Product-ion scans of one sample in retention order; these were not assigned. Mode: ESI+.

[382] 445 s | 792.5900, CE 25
- high (>30%): 283.7580; 478.3093; 313.2164; 724.2493; 513.5782; 324.3276; 362.8085; 281.3387; 615.9413; 279.1994; 709.0363; 250.9244; 218.8198; 751.5587

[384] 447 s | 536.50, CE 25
- high (>30%): 283.7576; 197.2042; 199.0686; 230.8162; 147.1314; 227.2740; 351.2329; 496.8829
- mid (10-30%): 146.8180; 313.1848; 394.7917

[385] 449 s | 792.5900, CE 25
- high (>30%): 283.7578; 725.1500; 513.8184; 440.1606; 521.5081; 518.1790; 549.0252; 578.1208; 211.7584; 215.0260; 553.6734; 349.1661; 752.0543; 335.8252

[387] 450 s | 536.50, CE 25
- high (>30%): 197.1987; 283.7585; 199.0756; 442.6582; 276.3184; 265.7737; 295.2241; 519.1378
- mid (10-30%): 141.0445; 362.6919; 293.1649; 405.2443; 518.4980; 362.9005

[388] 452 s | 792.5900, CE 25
- high (>30%): 283.7567; 707.7281; 503.5164; 263.1480; 549.1790; 373.7792; 432.3607; 423.2738; 625.2765; 239.9333; 767.7272; 374.9214

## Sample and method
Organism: Homo sapiens
Instrument: Thermo LTQ XL
Method: reversed phase C18 UPLC, LTQ XL
Material: lung tissue
Run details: chromatography: Reversed phase; ACQUITY UPLC BEH C18 (50 x 2.1mm,1.7um)
Project: Tissue Lipidomic Profiling for Detection of Non-Small Cell Lung Cancer
